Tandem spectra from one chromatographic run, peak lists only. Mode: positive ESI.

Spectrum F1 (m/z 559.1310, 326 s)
Intense [over 20%]:
559.132
Moderate [5 to 20%]:
357.065
Faint [up to 5%]:
223.061, 225.067, 300.059, 301.061, 337.112, 355.074, 356.075, 359.060, 371.104, 373.098, 374.100, 375.085

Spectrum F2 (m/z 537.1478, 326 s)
Intense [over 20%]:
223.065, 225.040, 299.064, 355.072, 356.068, 357.070, 371.103, 372.102
Moderate [5 to 20%]:
266.996, 268.002, 281.048, 285.007, 373.094, 429.073

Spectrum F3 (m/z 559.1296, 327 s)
Intense [over 20%]:
559.132
Moderate [5 to 20%]:
357.083, 373.103
Faint [up to 5%]:
98.092, 223.062, 224.033, 227.045, 357.052, 371.099, 372.109, 427.069, 482.979, 526.037, 543.673

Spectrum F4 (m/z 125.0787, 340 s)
Intense [over 20%]:
83.057, 125.080
Moderate [5 to 20%]:
82.971, 99.930, 115.956, 116.967

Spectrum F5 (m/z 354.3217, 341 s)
Intense [over 20%]:
313.293, 331.303, 332.307, 349.313, 354.320
Moderate [5 to 20%]:
75.027, 76.998, 95.011, 117.067, 121.078, 147.080, 286.260, 308.899, 350.320

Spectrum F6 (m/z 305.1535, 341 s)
Intense [over 20%]:
305.157
Moderate [5 to 20%]:
80.947, 145.098, 167.992, 197.958, 220.903, 234.896, 252.905, 276.160, 280.908, 282.892, 298.894, 303.143
Faint [up to 5%]:
287.956

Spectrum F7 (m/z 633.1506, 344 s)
Intense [over 20%]:
633.151
Moderate [5 to 20%]:
223.061, 356.072, 357.067, 371.101, 373.099
Faint [up to 5%]:
224.065, 225.062, 299.064, 338.121, 372.105, 374.100, 431.091, 447.120

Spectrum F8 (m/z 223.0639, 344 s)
Intense [over 20%]:
96.099, 137.970, 157.035, 159.944, 200.972, 207.031, 223.063
Moderate [5 to 20%]:
80.949, 101.937, 119.048, 141.961, 143.974, 171.966

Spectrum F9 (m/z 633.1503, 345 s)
Intense [over 20%]:
633.151
Moderate [5 to 20%]:
357.067, 371.098, 373.102
Faint [up to 5%]:
223.064, 224.056, 225.064, 355.070, 356.068, 358.073, 372.103, 431.088, 447.116, 448.146

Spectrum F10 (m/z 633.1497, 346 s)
Intense [over 20%]:
633.155
Moderate [5 to 20%]:
149.069, 285.012, 297.081, 355.070, 357.067, 372.104, 373.102
Faint [up to 5%]:
181.974, 283.046, 299.066, 341.019, 359.066, 629.540

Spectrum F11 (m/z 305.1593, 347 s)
Intense [over 20%]:
305.155
Moderate [5 to 20%]:
99.114, 182.163, 209.896, 244.889, 255.893, 256.889, 280.906, 282.891, 283.902, 298.909

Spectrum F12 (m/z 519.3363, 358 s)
Intense [over 20%]:
235.052, 291.118, 347.175, 403.240, 404.242, 459.301, 460.310
Moderate [5 to 20%]:
138.988, 190.906, 236.042, 292.122, 348.181, 350.199, 481.295

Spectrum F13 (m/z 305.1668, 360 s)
Intense [over 20%]:
218.901, 243.911, 245.064, 252.886, 253.850, 262.886, 267.921, 270.920, 280.898, 282.890, 298.925, 299.910
Moderate [5 to 20%]:
216.876, 244.859

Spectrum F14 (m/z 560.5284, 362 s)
Intense [over 20%]:
123.041, 190.910, 209.115, 278.083, 361.798, 392.712, 416.744, 452.680, 452.750, 502.003, 522.710, 529.906, 538.993, 558.509

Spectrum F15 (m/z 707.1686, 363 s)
Intense [over 20%]:
707.169
Moderate [5 to 20%]:
223.061, 225.058, 297.081, 356.065, 357.073, 373.100, 374.096, 431.094, 447.130
Faint [up to 5%]:
355.068, 371.096, 372.103, 448.112

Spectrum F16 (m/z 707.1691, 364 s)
Intense [over 20%]:
707.169
Moderate [5 to 20%]:
223.061, 356.068, 371.102, 372.103, 373.097
Faint [up to 5%]:
299.065, 301.061, 355.068, 357.069, 360.021, 374.103, 431.086, 447.127

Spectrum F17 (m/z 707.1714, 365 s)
Intense [over 20%]:
707.168
Moderate [5 to 20%]:
299.068, 358.060, 371.101, 373.104, 446.115, 447.102, 448.123
Faint [up to 5%]:
104.104, 225.067, 297.085, 355.075, 356.063, 458.022

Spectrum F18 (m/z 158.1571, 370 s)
Intense [over 20%]:
110.955, 115.945, 115.962, 117.952, 124.961

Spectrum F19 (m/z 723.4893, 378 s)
Intense [over 20%]:
551.329, 607.388, 663.454, 664.462, 685.437
Moderate [5 to 20%]:
167.027, 327.078, 439.201, 441.221, 495.262, 496.269, 552.311, 608.398, 686.439

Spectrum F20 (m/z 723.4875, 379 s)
Intense [over 20%]:
551.326, 607.390, 663.454, 664.455, 685.436
Moderate [5 to 20%]:
383.143, 439.207, 495.264, 496.270, 552.337, 608.399, 665.460, 686.434
Faint [up to 5%]:
663.527

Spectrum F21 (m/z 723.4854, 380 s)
Intense [over 20%]:
495.268, 551.329, 607.392, 663.454, 664.459, 685.438
Moderate [5 to 20%]:
439.203, 496.270, 552.327, 608.392, 665.461, 686.436
Faint [up to 5%]:
383.145, 440.206

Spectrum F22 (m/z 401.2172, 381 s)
Intense [over 20%]:
352.680, 353.180, 353.674, 368.002, 378.003, 387.005, 389.711
Moderate [5 to 20%]:
115.962, 337.992, 338.989, 360.188, 378.071, 388.011, 399.314

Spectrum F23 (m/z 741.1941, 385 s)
Intense [over 20%]:
299.062, 300.061, 355.073, 415.036, 429.094, 503.108, 504.104
Moderate [5 to 20%]:
149.042, 239.095, 281.049, 301.067, 359.030, 417.034, 505.105

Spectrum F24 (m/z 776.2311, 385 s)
Intense [over 20%]:
223.061, 281.053, 297.077, 299.064, 341.014, 355.070, 356.073, 359.028, 371.100, 372.105, 373.096, 429.086, 445.122
Moderate [5 to 20%]:
446.117

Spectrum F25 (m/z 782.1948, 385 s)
Intense [over 20%]:
299.063, 355.068, 356.071, 372.103, 782.189
Moderate [5 to 20%]:
207.026, 225.062, 266.998, 358.067, 371.100, 373.102, 373.136, 431.092, 446.118

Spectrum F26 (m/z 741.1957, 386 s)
Intense [over 20%]:
239.093, 299.060, 300.061, 355.069, 359.026, 360.030, 415.038, 429.088, 503.108, 504.107
Moderate [5 to 20%]:
281.048, 301.064, 416.041, 430.088

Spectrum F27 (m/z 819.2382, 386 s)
Intense [over 20%]:
281.050, 299.060, 355.070, 356.065, 359.024, 360.028, 371.100, 372.102, 429.093, 430.089, 445.118, 503.109
Moderate [5 to 20%]:
239.100, 300.066

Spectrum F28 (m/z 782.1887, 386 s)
Intense [over 20%]:
125.077, 226.055, 299.064, 356.074, 357.070, 357.133, 371.103, 372.101, 373.100, 431.080, 448.127, 782.183
Moderate [5 to 20%]:
361.026, 663.456

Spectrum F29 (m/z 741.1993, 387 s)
Intense [over 20%]:
239.094, 299.060, 300.062, 355.066, 359.026, 415.037, 416.037, 418.038, 429.088, 503.108, 504.104, 505.103
Moderate [5 to 20%]:
221.081, 281.055

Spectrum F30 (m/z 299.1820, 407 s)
Intense [over 20%]:
299.181
Moderate [5 to 20%]:
229.150, 240.148, 253.177, 255.037, 259.060, 262.893, 279.267

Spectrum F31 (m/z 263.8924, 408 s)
Intense [over 20%]:
262.134
Moderate [5 to 20%]:
138.973, 174.994, 183.019, 191.893, 221.873, 235.897, 243.902, 244.984, 247.889, 248.900, 250.893, 257.891, 263.896

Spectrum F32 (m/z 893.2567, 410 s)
Intense [over 20%]:
223.060, 285.010, 299.062, 355.072, 356.070, 371.101, 372.098, 429.084, 445.119
Moderate [5 to 20%]:
239.095, 357.071, 359.022, 430.085, 446.117

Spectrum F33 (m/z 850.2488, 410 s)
Intense [over 20%]:
299.065, 355.068, 371.103, 372.099, 373.099
Moderate [5 to 20%]:
167.054, 281.052, 285.009, 356.072, 357.066, 357.098, 359.030, 429.092, 850.260

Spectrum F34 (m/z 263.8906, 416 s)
Intense [over 20%]:
262.138
Moderate [5 to 20%]:
152.990, 206.113, 216.869, 218.878, 234.895, 235.901, 241.875, 246.874, 252.908, 254.904, 257.895, 262.223, 263.888

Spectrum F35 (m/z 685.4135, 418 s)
Intense [over 20%]:
513.262, 569.317, 625.384, 626.399
Moderate [5 to 20%]:
173.158, 278.159, 330.999, 457.202, 513.183, 570.309, 627.397, 638.007, 642.500, 643.592

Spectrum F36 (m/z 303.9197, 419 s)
Intense [over 20%]:
234.893, 254.902, 262.894, 280.898, 282.898
Moderate [5 to 20%]:
209.874, 218.904, 251.905, 252.900, 263.879, 265.892, 281.899, 298.911, 299.895

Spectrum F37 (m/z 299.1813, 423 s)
Intense [over 20%]:
239.147, 299.184
Moderate [5 to 20%]:
89.054, 133.078, 176.101, 214.992, 238.149, 242.892, 253.191, 257.023, 271.147, 275.920, 284.176, 297.140

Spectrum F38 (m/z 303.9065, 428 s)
Intense [over 20%]:
209.898, 234.894, 236.901, 244.885, 252.905, 262.887, 280.902, 282.897, 298.908
Moderate [5 to 20%]:
211.890, 250.898, 279.893, 281.904, 300.903

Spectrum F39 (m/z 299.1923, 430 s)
Intense [over 20%]:
133.084, 167.108, 214.960, 216.025, 218.906, 232.918, 233.895, 236.955, 253.174, 260.892, 275.919, 283.179, 285.202, 297.117

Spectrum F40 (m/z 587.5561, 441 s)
Intense [over 20%]:
141.027, 158.984, 220.930, 254.962, 283.987, 325.137, 354.803, 406.217, 422.340, 433.731, 523.880, 543.937, 558.018, 563.987

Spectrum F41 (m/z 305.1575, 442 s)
Intense [over 20%]:
280.901, 305.157
Moderate [5 to 20%]:
216.884, 234.898, 236.887, 252.908, 262.893, 281.901, 282.896
Faint [up to 5%]:
190.999, 191.075, 191.891, 237.919, 303.143

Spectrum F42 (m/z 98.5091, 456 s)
Intense [over 20%]:
87.001, 90.944, 96.007, 97.007
Moderate [5 to 20%]:
77.997, 82.993, 88.001, 88.949, 96.088

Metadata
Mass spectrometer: maXis
This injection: run type: blank
Project: DrugMetabolism
Tags: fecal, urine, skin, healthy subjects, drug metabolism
